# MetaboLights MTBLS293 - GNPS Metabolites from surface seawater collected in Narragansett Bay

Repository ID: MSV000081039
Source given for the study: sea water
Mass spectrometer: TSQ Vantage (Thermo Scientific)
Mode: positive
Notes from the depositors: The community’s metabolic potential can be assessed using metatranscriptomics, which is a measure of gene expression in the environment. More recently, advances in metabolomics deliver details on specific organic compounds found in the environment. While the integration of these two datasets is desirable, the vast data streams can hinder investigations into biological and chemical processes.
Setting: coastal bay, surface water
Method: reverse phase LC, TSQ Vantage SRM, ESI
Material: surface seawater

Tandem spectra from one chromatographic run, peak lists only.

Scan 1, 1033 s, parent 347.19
118.0256 18
179.1966 5
200.1522 38
201.1872 5
264.2151 100
265.2177 21
279.0949 5
287.2681 7
310.6703 13
311.3306 22
316.3098 10
328.6850 8
329.3010 29
337.7029 8

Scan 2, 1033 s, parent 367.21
152.9679 5
250.9809 4
271.1575 5
281.1597 11
284.2733 4
295.0767 11
303.9125 8
313.1062 15
317.2007 5
321.1936 10
331.2809 44
344.0566 4
349.1392 100
349.6951 9

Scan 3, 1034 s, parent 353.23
151.0988 11
160.9708 19
237.1849 19
251.2739 24
269.2660 10
272.3280 17
290.2993 22
293.0966 11
307.0498 16
312.3618 10
317.2517 10
334.8229 100
335.3998 35
336.1655 13

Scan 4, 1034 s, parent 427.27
128.8922 38
251.2084 5
269.0029 100
287.0736 42
301.1320 8
304.9846 6
315.2397 4
353.2075 69
371.0680 7
391.0356 17
408.2468 4
409.0748 58
409.7596 11
410.2684 38

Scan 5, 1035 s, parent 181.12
94.9370 16
106.9357 26
108.9981 3
119.0741 3
121.0221 13
122.9938 8
125.1449 5
135.0528 100
137.0779 5
139.0056 14
139.9376 12
144.9562 25
153.0631 12
163.0488 97

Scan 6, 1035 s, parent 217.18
110.9686 6
122.8998 14
126.9941 20
133.1708 5
145.1786 6
147.0127 6
157.1615 6
170.9687 12
172.8504 5
175.0242 23
175.8866 45
188.1280 8
199.0831 100
199.8631 8

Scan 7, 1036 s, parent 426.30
180.9902 2
229.9587 3
265.0832 4
345.1163 3
353.3296 2
385.0163 6
391.1743 15
397.8457 2
405.4590 3
408.0507 12
409.0804 100
417.3172 4

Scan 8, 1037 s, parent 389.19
148.9357 6
167.1759 4
195.0657 4
215.2090 8
298.9005 3
303.1985 6
320.2012 10
343.1273 13
347.0243 5
351.1531 3
353.2358 5
357.1803 5
368.7874 9
371.1479 100

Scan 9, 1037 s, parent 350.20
170.0598 3
189.2012 3
225.8571 4
234.1702 4
268.1196 6
286.2629 3
287.1042 6
296.1317 17
305.3620 3
313.3737 7
314.2041 47
331.1260 7
332.1289 100
332.9774 7

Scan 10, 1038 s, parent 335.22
134.9985 3
149.1091 7
204.9559 6
233.2658 4
237.9787 7
239.2813 3
281.3472 4
289.1512 20
297.2130 6
299.1508 50
317.1297 100
318.9068 3
320.0808 6
322.9734 4

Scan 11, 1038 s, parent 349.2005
154.9952 6
159.1797 3
163.1155 4
169.0408 6
200.9145 3
205.0307 4
229.2490 4
233.1916 5
267.1591 3
277.1841 3
285.1190 4
295.2127 12
313.1547 62
331.1604 100

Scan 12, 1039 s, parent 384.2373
172.0512 21
203.8631 11
234.0067 14
240.1006 11
265.2377 10
278.1779 28
313.2025 14
314.1849 61
321.9872 23
332.1688 96
349.1345 26
349.9596 100
367.1542 52
367.7871 25

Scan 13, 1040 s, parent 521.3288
467.3300 18
475.1255 4
479.5613 3
485.1522 65
498.2945 2
502.0870 7
503.1302 100

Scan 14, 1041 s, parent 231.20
108.9998 13
133.0614 7
144.9145 100
161.0032 7
186.1325 36
186.9676 10
188.9616 20
189.8157 19
199.1309 15
203.1156 10
210.1591 13
211.0501 8
212.9685 96
214.0151 27

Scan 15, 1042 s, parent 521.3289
361.1464 2
467.2262 4
468.4010 15
484.9229 5
485.8418 12
486.3856 36
503.4518 5
504.1080 100

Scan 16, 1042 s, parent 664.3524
231.2578 36
241.0842 14
322.9974 100
467.0386 19
483.8550 36
484.3821 31
551.4231 32
552.0858 12
558.6391 16
607.4948 15
608.2444 21
629.3356 25
646.3910 17
646.9996 58

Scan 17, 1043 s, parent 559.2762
504.3526 4
522.2909 16
523.3467 11
539.2808 3
540.1671 100
541.3553 43
542.1729 5

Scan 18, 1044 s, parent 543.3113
399.3038 3
400.2720 42
418.2712 73
489.2939 6
506.1578 10
507.2252 54
524.2188 14
525.2339 100

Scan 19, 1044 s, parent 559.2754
504.1930 3
505.3249 2
522.2177 11
523.2996 14
524.2837 7
540.2289 93
541.2778 100
542.2294 39
543.2896 4

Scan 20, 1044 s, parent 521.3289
467.4274 2
468.2866 5
469.2551 20
486.1367 5
487.1939 62
505.0826 100

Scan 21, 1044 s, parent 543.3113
399.4639 3
400.2135 8
401.3575 47
418.3076 37
419.3000 64
480.9005 4
490.3319 9
506.1955 5
507.2427 28
508.2769 46
524.1473 7
525.1621 42
526.2255 100
527.0596 4

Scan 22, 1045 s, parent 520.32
466.1682 16
482.9706 3
484.1686 53
489.0146 2
502.1259 100

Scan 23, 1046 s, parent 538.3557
504.0730 5
505.1109 27
522.2211 12
523.1207 100

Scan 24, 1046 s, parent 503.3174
446.0252 2
466.2973 11
467.2424 55
484.0536 4
485.1199 100
486.3144 5

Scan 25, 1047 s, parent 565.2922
170.0726 3
485.2754 3
503.1279 8
504.0774 13
520.4026 6
521.1280 18
521.9743 5
528.5277 8
529.1312 4
545.3248 24
546.2728 61
547.1567 100
547.8220 4
548.4683 17

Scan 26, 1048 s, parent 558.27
504.2622 5
522.2795 13
539.2448 8
540.2846 100
541.2569 15

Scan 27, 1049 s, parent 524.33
470.3565 14
484.9404 2
485.9937 2
487.1694 7
488.3702 45
506.1262 100
507.1499 4
512.0491 5
515.3080 3

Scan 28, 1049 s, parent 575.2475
337.2139 10
348.9545 3
399.4249 5
439.0868 6
516.7706 4
520.2303 22
534.1386 7
538.1385 81
539.2625 20
555.1841 18
556.0729 100
557.1252 96
559.3685 7
566.1912 11

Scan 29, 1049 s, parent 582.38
279.9415 10
438.2823 6
483.3181 9
485.2382 3
500.4615 3
521.2518 10
538.2808 3
541.4988 10
545.1658 7
545.8839 9
547.2491 18
563.1697 11
564.1851 100
565.3190 12

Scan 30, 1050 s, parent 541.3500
499.9197 3
504.4333 7
505.1018 3
505.7661 4
506.3164 17
522.4747 18
523.1163 33
524.1024 100
531.6882 4
